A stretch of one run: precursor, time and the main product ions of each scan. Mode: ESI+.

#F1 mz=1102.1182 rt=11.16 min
strong (>30%): 227.1031 344.1816 926.4860 1093.1025 1093.6019 1094.1080
medium (5-30%): 245.1149 345.1846 583.3242 638.3516 927.4905 990.5311 991.0322 1094.6064

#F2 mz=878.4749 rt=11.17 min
strong (>30%): 70.0645 169.1313 173.1305 226.1203 229.1176 344.1806 453.2433 653.3578 671.8685 842.9722
medium (5-30%): 245.1277 340.1627 342.1859 871.1467

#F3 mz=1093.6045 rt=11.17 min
strong (>30%): 344.1821 926.4868 1093.6056
medium (5-30%): 70.0650 199.1080 227.1037 247.1299 342.1811 455.2661 583.3225 638.3494 927.4911 928.4927 933.5314

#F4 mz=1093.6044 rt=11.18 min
strong (>30%): 344.1821 1093.6027
medium (5-30%): 199.1085 227.1019 229.1181 247.1281 345.1854 455.2658 583.3246 584.3249 638.3477 926.4879 927.4910 933.5266

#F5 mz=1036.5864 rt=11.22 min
strong (>30%): 70.0644 344.1815 926.4804 1036.5868
medium (5-30%): 227.1013 229.1189 308.1984 342.1805 345.1800 472.2907 555.3270 583.3233 638.3496 751.4316

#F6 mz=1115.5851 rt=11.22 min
strong (>30%): 1115.5873
medium (5-30%): 86.0958 110.0693 166.0581 228.0975 360.1928 510.7895 520.7401 699.3708 927.4873 936.4857 1028.5529 1045.0341 1065.5511

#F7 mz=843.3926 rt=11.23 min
strong (>30%): 70.0644 359.2046 843.3932
medium (5-30%): 86.0944 155.0839 230.1612 246.1302 336.1669 344.1814 360.2045 373.2209 603.3246 604.3268 771.4155

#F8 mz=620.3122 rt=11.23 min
strong (>30%): 70.0637 169.0742 230.1130 374.1895
medium (5-30%): 71.0685 101.0701 129.0993 170.0826 212.1282 245.1281 321.1377 400.6863 402.1830 405.7122

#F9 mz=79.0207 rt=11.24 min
strong (>30%): 63.9971 79.0208
medium (5-30%): 46.9938 48.9736 61.0106 62.0176
weak (<5%): 60.9734 65.4790 72.9911 73.4886 77.0384

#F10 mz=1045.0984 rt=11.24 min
strong (>30%): 70.0649 344.1818 926.4838 1033.6433 1033.8097 1036.0844 1036.5861 1037.0901
medium (5-30%): 86.0953 211.1432 227.1044 342.1830 583.3271 933.5316

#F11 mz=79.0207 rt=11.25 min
strong (>30%): 63.9972 79.0208
medium (5-30%): 46.9945 48.9729 61.0103 62.9892
weak (<5%): 62.0189

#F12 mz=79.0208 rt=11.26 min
strong (>30%): 46.9945 63.9976 79.0205
medium (5-30%): 48.9742 55.9568 61.0101 62.0188 62.9900 64.9697
weak (<5%): 47.9937 64.3228

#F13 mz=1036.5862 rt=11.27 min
strong (>30%): 344.1819 1036.5865
medium (5-30%): 70.0643 199.1080 227.1029 308.1952 342.1836 345.1842 455.2681 472.2966 583.3242 926.4891 927.4942 1032.5872

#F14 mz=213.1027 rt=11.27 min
strong (>30%): 169.0775 170.0812 198.0791 213.1043
medium (5-30%): 61.0112 125.0364 129.0583 144.0781 195.0576

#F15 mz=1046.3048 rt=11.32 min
strong (>30%): 70.0639 86.0969 344.1819 1036.0850 1036.5865
medium (5-30%): 120.0819 159.0905 183.1492 227.1033 926.4830 927.4974 1033.4620 1037.0907 1037.5817

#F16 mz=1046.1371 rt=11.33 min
strong (>30%): 70.0653 86.0955 344.1799
medium (5-30%): 104.0536 120.0800 159.0941 245.1144 583.3238 638.3539 1033.6339 1034.1350 1036.0917 1036.5890 1037.0876

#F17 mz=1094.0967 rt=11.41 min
strong (>30%): 70.0646 227.1025 344.1814 584.3268 926.4863
medium (5-30%): 72.0792 120.0813 326.1723 427.2681 472.2887 537.3022 583.3234 836.4816 909.4522

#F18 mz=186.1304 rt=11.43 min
strong (>30%): 61.0099
medium (5-30%): 62.0081 68.0478 75.0256 99.0644 127.0942 145.1034
weak (<5%): 56.9648 89.0449 90.0341 92.0503 103.0582 107.0532 111.0609

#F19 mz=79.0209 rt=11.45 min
strong (>30%): 63.9975 79.0210
medium (5-30%): 46.9938 61.0098 62.9888
weak (<5%): 48.9734 59.4872 62.0186 65.4795

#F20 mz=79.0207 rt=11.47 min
strong (>30%): 63.9972 79.0206
medium (5-30%): 61.0101 62.0186 62.9892
weak (<5%): 46.9949 48.9733 65.0009

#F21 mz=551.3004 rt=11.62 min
strong (>30%): 70.0644
medium (5-30%): 86.0970 91.0582 136.0839 193.0450 213.0869 230.1141 246.1286 269.1164 326.2093 353.2001 365.2182 445.2603 508.2784

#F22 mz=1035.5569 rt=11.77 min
strong (>30%): 70.0644 245.1126 246.1187
medium (5-30%): 245.1288 308.1952 392.2391 583.3212 638.3530 827.4294 930.0154 930.5046 931.0180 1032.5917 1035.5604

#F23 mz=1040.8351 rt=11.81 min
strong (>30%): 86.0957
medium (5-30%): 129.1015 131.0797 229.1229 235.0926 245.1144 673.3855 730.3958 854.4548 920.6901 923.9057 1027.5426 1030.0576 1040.8405

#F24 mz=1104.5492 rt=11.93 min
strong (>30%): 1104.5469
medium (5-30%): 70.0649 72.0807 84.0424 86.0955 104.0532 198.1291 201.0871 217.1364 230.1207 472.2368 878.9527 914.9348 1102.7949

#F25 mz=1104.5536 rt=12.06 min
strong (>30%): 86.0974 1104.5652
medium (5-30%): 102.0549 104.0527 110.0706 172.1144 177.0874 214.1569 217.1391 245.1321 600.8136 767.8674 1096.5812 1096.7079

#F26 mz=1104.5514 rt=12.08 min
strong (>30%): 84.0439 86.0954 217.1361 1085.5927 1095.5775 1096.0770 1104.5623
medium (5-30%): 102.0559 152.1062 177.0891 215.1396 227.1040 312.1543 1095.0321

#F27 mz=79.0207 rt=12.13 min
strong (>30%): 63.9975 79.0210
medium (5-30%): 46.9950 61.0102 62.0182
weak (<5%): 62.9895 72.9922

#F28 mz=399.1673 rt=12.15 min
strong (>30%): 167.0614 266.1299
medium (5-30%): 80.9484 140.0489 168.0632 185.0736 267.1295
weak (<5%): 71.0056 89.0619 129.1010 140.0687 141.0519 294.1247 329.1797

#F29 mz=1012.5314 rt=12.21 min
strong (>30%): 70.0655 86.0971 120.0822 191.1191 204.1315 314.1693 531.3541 1003.3996 1010.9127 1012.5372
medium (5-30%): 227.1053 887.0078 994.2147 1003.7791

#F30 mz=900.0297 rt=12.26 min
strong (>30%): 86.0955 900.0344
medium (5-30%): 84.0471 120.0802 136.0771 204.1349 229.1178 243.1347 702.6610 770.1257 775.2010 778.4129 845.6126 894.7083

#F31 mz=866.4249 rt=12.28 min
strong (>30%): 242.1128 866.4233
medium (5-30%): 72.0802 86.0987 88.0396 156.0779 171.0778 189.0897 191.1194 261.1227 740.4146 749.2165 761.8283 854.2347

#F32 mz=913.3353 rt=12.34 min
strong (>30%): 369.0627 468.1681
medium (5-30%): 343.0832 469.1700 470.1715
weak (<5%): 344.0865 370.0684

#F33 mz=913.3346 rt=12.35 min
strong (>30%): 369.0629 468.1684
medium (5-30%): 343.0843 370.0666 469.1717 470.1652
weak (<5%): 371.0598

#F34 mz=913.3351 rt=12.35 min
strong (>30%): 369.0629 468.1676
medium (5-30%): 343.0838 370.0666 469.1702 470.1664
weak (<5%): 344.0870

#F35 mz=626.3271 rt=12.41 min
strong (>30%): 70.0641 188.0458 211.1439 301.1281
medium (5-30%): 71.0684 116.0707 160.0495 183.1492 187.0692 189.0514 212.1452 273.1352 326.2081 398.1795

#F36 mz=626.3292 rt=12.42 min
strong (>30%): 70.0644 116.0711 183.1491 188.0456 211.1452
medium (5-30%): 160.0504 184.1476 189.0486 229.1531 273.1342 274.1372 301.1298 326.2067 398.1818

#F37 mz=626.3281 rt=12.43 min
strong (>30%): 70.0646 116.0710 183.1501 188.0466 211.1435 273.1358 301.1297
medium (5-30%): 86.0953 160.0512 189.0475 212.1458 229.1557 326.2099 398.1877

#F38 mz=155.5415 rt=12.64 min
strong (>30%): 115.0554
medium (5-30%): 53.9957 56.9639 61.0069 62.0142 72.9864 74.0141 98.9480 110.9749 114.0467 128.0643 141.0694 152.0636 153.0689

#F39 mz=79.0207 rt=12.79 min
strong (>30%): 63.9972 79.0205
medium (5-30%): 46.9947 61.0101 62.0181
weak (<5%): 45.9734 48.9728 62.9896 67.9920

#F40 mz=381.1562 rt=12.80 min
strong (>30%): 77.0380 105.0349 231.1259
medium (5-30%): 51.0237 70.0645 105.0460 106.0371 111.0558 132.0433 144.0418 160.0491 199.1168 225.0332 381.1555

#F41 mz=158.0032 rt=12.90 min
strong (>30%): 116.9775
medium (5-30%): 60.9847 63.0030 69.0687 72.0797 72.9362 72.9868 77.0373 95.0886 100.9451 103.0961 106.9931 115.0582 131.0706

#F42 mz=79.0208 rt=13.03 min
strong (>30%): 63.9971 79.0208
medium (5-30%): 46.9939 60.4799 61.0106 62.9903
weak (<5%): 48.9741 60.9744 62.0176

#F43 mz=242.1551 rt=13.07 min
strong (>30%): 242.1536
medium (5-30%): 79.0530 99.0440 106.0598 129.0656 156.0793 159.0689 167.0778 173.0843 183.0694 184.0730 185.0835 200.2014

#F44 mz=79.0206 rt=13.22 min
strong (>30%): 63.9971
medium (5-30%): 46.9945 48.9737 59.9672 62.9885 63.0055
weak (<5%): 45.3793 47.9971 62.0173 64.9693

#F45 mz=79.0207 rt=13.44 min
strong (>30%): 63.9973 79.0210
medium (5-30%): 46.9942 48.9738 61.0101 62.0169 62.9903
weak (<5%): 64.9974

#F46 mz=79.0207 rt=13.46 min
strong (>30%): 63.9972 79.0210
medium (5-30%): 61.0103 62.0182
weak (<5%): 48.9740 60.9747 62.9893 65.0004

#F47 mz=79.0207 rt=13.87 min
strong (>30%): 63.9973 79.0210
medium (5-30%): 46.9939 60.4814 61.0099 62.0190
weak (<5%): 47.9656 60.9745 62.9881 74.4847

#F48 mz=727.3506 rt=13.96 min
strong (>30%): 70.0644 211.1438 261.0764 374.1618
medium (5-30%): 98.0596 144.9295 145.0289 183.1466 262.0792 326.2082 327.2070 375.1630 402.1603 499.2094

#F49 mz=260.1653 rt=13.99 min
strong (>30%): 260.1651
medium (5-30%): 84.9587 105.0825 129.0573 130.0673 146.0619 147.0688 149.1310 161.1276 162.0958 174.0582 175.0626 184.0740 188.0690

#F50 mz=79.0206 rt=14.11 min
strong (>30%): 63.9974 79.0204
medium (5-30%): 46.9942 60.9755 61.0105 62.9900 64.9989
weak (<5%): 47.4017

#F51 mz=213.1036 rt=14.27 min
strong (>30%): 169.0752 170.0854 198.0797 213.1029
medium (5-30%): 74.9302 86.0951 87.0996 93.0566 101.0021 118.0687 123.0826 143.0619 144.0716 199.0788

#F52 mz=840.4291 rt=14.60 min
strong (>30%): 70.0637 229.1541 261.0763
medium (5-30%): 233.0809 262.0793 263.0957 279.0946 288.0892 289.0701 374.1607 375.1661 402.1555 439.2885 530.7657

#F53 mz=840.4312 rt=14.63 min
strong (>30%): 261.0768 402.1569
medium (5-30%): 70.0639 112.8952 164.0407 173.0491 183.1497 229.1535 244.8888 268.1664 289.0720 374.1588 403.1641 499.2072

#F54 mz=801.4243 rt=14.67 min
strong (>30%): 70.0650 105.0328 229.1557 250.0608 335.1496
medium (5-30%): 128.9582 140.0679 183.1512 230.1577 268.0711 363.1464 439.2927 461.2030 615.7907

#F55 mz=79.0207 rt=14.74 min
strong (>30%): 63.9974 79.0216
medium (5-30%): 46.9938 61.0101
weak (<5%): 62.0192 62.9894 64.9689

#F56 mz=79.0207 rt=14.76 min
strong (>30%): 63.9973 79.0207
medium (5-30%): 46.9943 61.0105 62.0180 62.9882 65.4790
weak (<5%): 48.9737 60.4811 62.9966 65.0028

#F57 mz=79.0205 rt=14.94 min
strong (>30%): 63.9976
medium (5-30%): 46.9930 61.0095 62.0177 64.9687 79.0202
weak (<5%): 45.5452

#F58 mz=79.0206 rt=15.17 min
strong (>30%): 63.9975 79.0212
medium (5-30%): 46.9936 60.4795 61.0103
weak (<5%): 48.9743 60.7286 65.4789

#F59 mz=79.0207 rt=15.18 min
strong (>30%): 63.9974 79.0207
medium (5-30%): 46.9950 48.9742 61.0104 62.0185 65.4780
weak (<5%): 55.9569 62.9891 64.3726 64.9689

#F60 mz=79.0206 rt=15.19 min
strong (>30%): 63.9972 79.0217
medium (5-30%): 46.9938 55.9794 60.9736 62.0177 62.9903
weak (<5%): 64.3800

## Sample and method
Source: Pseudomonas aeruginosa
Acquired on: timsTOF Pro
Sample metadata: strain: isolate CH2706; material: bacterial cell pellet; medium: LB medium; time: grown to OD600 about 2; method: reversed-phase C18 LC-MS, ESI positive, timsTOF Pro; extract: methanol
Dataset: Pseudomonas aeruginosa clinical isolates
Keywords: Pseudomonas aeruginosa
Repository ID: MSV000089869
